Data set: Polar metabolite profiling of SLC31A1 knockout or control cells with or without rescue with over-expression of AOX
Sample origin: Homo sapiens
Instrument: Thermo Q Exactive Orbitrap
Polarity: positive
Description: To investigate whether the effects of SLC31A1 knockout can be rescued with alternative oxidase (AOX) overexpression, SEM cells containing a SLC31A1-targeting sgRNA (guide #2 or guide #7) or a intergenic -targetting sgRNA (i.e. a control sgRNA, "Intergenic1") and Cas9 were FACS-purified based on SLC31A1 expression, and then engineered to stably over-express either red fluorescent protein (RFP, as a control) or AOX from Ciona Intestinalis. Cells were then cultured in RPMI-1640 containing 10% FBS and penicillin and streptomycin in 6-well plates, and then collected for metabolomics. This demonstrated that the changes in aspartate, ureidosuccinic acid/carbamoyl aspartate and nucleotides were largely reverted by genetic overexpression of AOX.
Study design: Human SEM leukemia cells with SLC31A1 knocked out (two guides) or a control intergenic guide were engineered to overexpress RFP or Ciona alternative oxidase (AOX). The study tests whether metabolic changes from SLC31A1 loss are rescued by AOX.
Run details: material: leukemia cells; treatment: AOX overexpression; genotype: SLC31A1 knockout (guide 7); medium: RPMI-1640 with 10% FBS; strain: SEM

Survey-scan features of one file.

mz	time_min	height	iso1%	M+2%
462.087	11.03	3.2e4	-	-
381.042	11.05	1.7e5	-	-
325.076	11.05	1.7e5	-	-
388.144	11.05	1.3e5	-	-
435.075	11.05	1.3e5	-	-
452.103	11.05	1.1e5	-	-
370.096	11.05	1.1e5	-	-
330.081	11.05	7.6e4	-	-
379.086	11.05	7.2e4	-	-
744.080	11.05	5.0e4	-	-
172.061	11.05	4.4e4	-	-
287.087	11.05	4.3e4	-	-
329.048	11.05	3.9e4	-	-
567.113	11.05	3.9e4	-	-
129.066	11.05	3.4e4	-	-
153.018	11.05	3.2e4	-	-
98.984	11.05	2.9e4	-	-
403.097	11.05	2.8e4	-	-
243.050	11.08	2.6e5	-	-
203.103	11.08	2.5e5	-	-
327.079	11.08	2.5e5	-	-
258.110	11.08	1.6e5	-	-
505.069	11.08	9.4e4	-	-
350.155	11.08	9.3e4	-	-
431.102	11.08	6.7e4	-	-
197.045	11.08	5.5e4	-	-
133.061	11.08	5.1e4	-	-
463.089	11.08	5.0e4	-	-
404.080	11.08	4.3e4	-	-
229.199	11.08	4.0e4	-	-
158.045	11.08	3.4e4	-	-
175.181	11.08	3.1e4	-	-
187.000	11.08	3.1e4	-	-
159.113	11.08	2.7e4	-	-
355.097	11.11	1.1e5	-	-
343.053	11.11	6.1e4	-	-
417.065	11.11	5.6e4	-	-
462.145	11.11	4.5e4	-	-
470.080	11.13	2.4e5	18	-
412.107	11.13	8.8e4	-	-
265.055	11.13	6.5e4	-	-
477.099	11.13	5.0e4	-	-
299.038	11.13	4.8e4	-	-
506.112	11.13	3.4e4	-	-
288.071	11.16	1.1e5	-	-
330.029	11.16	7.7e4	-	-
418.097	11.16	6.9e4	-	-
503.102	11.16	6.5e4	-	-
494.126	11.16	6.4e4	-	-
426.006	11.18	2.0e5	-	-
112.051	11.18	9.0e4	-	-
460.129	11.18	7.1e4	-	-
542.117	11.18	3.6e4	-	-
354.083	11.21	2.9e5	11	-
310.076	11.21	1.1e5	-	-
449.122	11.21	4.5e4	-	-
323.060	11.21	3.8e4	-	-
377.081	11.21	3.7e4	-	-
84.064	11.21	3.3e4	-	-
345.042	11.21	3.2e4	-	-
560.123	11.21	3.2e4	-	-
158.081	11.21	2.7e4	-	-
346.087	11.23	3.2e5	11	-
449.103	11.23	1.0e5	-	-
353.087	11.23	7.3e4	-	-
458.114	11.23	6.6e4	-	-
422.091	11.23	5.7e4	-	-
266.135	11.23	5.2e4	-	-
461.358	11.23	4.5e4	-	-
538.141	11.23	4.4e4	-	-
410.091	11.23	3.6e4	-	-
465.085	11.23	3.3e4	-	-
130.086	11.23	2.9e4	-	-
209.077	11.23	2.9e4	-	-
208.060	11.23	2.7e4	-	-
95.060	11.23	2.6e4	-	-
359.038	11.26	7.1e4	-	-
202.119	11.26	6.4e4	-	-
540.156	11.26	3.8e4	-	-
496.111	11.28	3.6e4	-	-
248.124	11.28	2.8e4	-	-
267.119	11.31	6.5e4	-	-
291.032	11.31	5.5e4	-	-
175.144	11.31	4.9e4	-	-
260.040	11.31	4.3e4	-	-
469.130	11.31	4.0e4	-	-
457.057	11.31	3.3e4	-	-
383.092	11.34	2.6e5	15	-
746.095	11.34	1.7e5	25	-
618.069	11.34	9.6e4	-	-
645.128	11.34	8.2e4	-	-
236.124	11.34	5.4e4	-	-
988.309	11.34	5.2e4	-	-
216.050	11.34	5.1e4	-	-
405.075	11.34	4.4e4	-	-
444.077	11.34	3.8e4	-	-
274.056	11.34	3.4e4	-	-
384.112	11.34	3.3e4	-	-
409.077	11.34	3.3e4	-	-
493.058	11.34	3.2e4	-	-
431.092	11.34	3.0e4	-	-
337.135	11.34	2.9e4	-	-
168.011	11.34	2.8e4	-	-
242.642	11.36	2.9e5	-	-
472.129	11.36	2.8e5	-	-
477.084	11.36	2.4e5	18	-
507.097	11.36	1.9e5	21	-
617.944	11.36	1.4e5	-	-
247.045	11.36	1.2e5	-	-
344.107	11.36	1.1e5	-	-
185.111	11.36	1.1e5	-	-
386.080	11.36	9.7e4	-	-
484.276	11.36	7.7e4	-	-
434.091	11.36	6.6e4	-	-
823.591	11.36	6.2e4	-	-
225.072	11.36	6.0e4	-	-
374.091	11.36	5.2e4	-	-
430.119	11.36	4.5e4	-	-
303.032	11.36	3.9e4	-	-
189.040	11.36	3.6e4	-	-
218.066	11.36	3.2e4	-	-
352.123	11.36	2.8e4	-	-
374.107	11.36	2.6e4	-	-
328.087	11.39	1.3e5	-	-
706.077	11.39	9.4e4	-	-
705.934	11.39	9.4e4	-	-
420.085	11.39	6.9e4	-	-
182.078	11.39	6.7e4	-	-
190.035	11.39	4.9e4	-	-
193.009	11.39	4.0e4	-	-
229.034	11.39	3.5e4	-	-
462.054	11.39	3.4e4	-	-
500.161	11.39	3.2e4	-	-
123.040	11.41	2.5e5	-	-
443.051	11.41	1.5e5	-	-
236.052	11.41	1.3e5	-	-
156.991	11.41	8.0e4	-	-
166.065	11.41	7.1e4	-	-
211.019	11.41	6.7e4	-	-
270.002	11.41	5.5e4	-	-
171.029	11.41	5.3e4	-	-
315.068	11.41	5.0e4	-	-
125.038	11.41	4.2e4	-	-
323.045	11.41	4.0e4	-	-
572.144	11.41	4.0e4	-	-
228.975	11.41	3.8e4	-	-
287.039	11.41	3.7e4	-	-
460.078	11.41	3.6e4	-	-
198.017	11.41	3.5e4	-	-
512.122	11.41	3.3e4	-	-
211.003	11.41	2.9e4	-	-
128.071	11.41	2.8e4	-	-
382.096	11.41	2.7e4	-	-
311.179	11.41	2.6e4	-	-
164.067	11.44	3.7e5	-	-
195.025	11.44	2.0e5	-	-
358.097	11.44	1.7e5	-	-
618.194	11.44	8.3e4	-	-
238.038	11.44	7.6e4	-	-
243.144	11.44	7.5e4	-	-
465.032	11.44	7.0e4	-	-
165.051	11.44	6.8e4	-	-
988.109	11.44	5.0e4	-	-
254.062	11.44	4.8e4	-	-
82.014	11.44	4.4e4	-	-
139.988	11.44	3.8e4	-	-
207.061	11.44	2.9e4	-	-
486.125	11.46	6.9e4	-	-
289.066	11.46	6.3e4	-	-
427.085	11.46	5.6e4	-	-
213.035	11.46	5.0e4	-	-
602.155	11.46	4.9e4	-	-
706.506	11.46	4.5e4	-	-
485.090	11.46	3.6e4	-	-
252.029	11.46	3.4e4	-	-
388.047	11.49	1.5e5	-	-
617.818	11.49	1.1e5	-	-
363.053	11.49	1.0e5	-	-
174.998	11.49	9.5e4	-	-
706.364	11.49	9.0e4	-	-
410.072	11.49	7.6e4	-	-
255.009	11.49	7.1e4	-	-
618.445	11.49	3.8e4	-	-
172.061	11.49	3.7e4	-	-
136.112	11.49	3.2e4	-	-
207.124	11.49	2.6e4	-	-
359.059	11.51	1.2e5	-	-
180.087	11.51	1.2e5	-	-
117.114	11.51	5.6e4	-	-
79.029	11.51	2.5e4	-	-
428.082	11.54	2.0e5	14	-
376.086	11.54	1.5e5	-	-
207.109	11.54	4.9e4	-	-
190.119	11.54	4.4e4	-	-
220.093	11.54	4.2e4	-	-
141.139	11.54	4.1e4	-	-
404.117	11.54	3.9e4	-	-
444.378	11.54	3.5e4	-	-
433.038	11.54	3.0e4	-	-
203.150	11.57	2.3e5	-	-
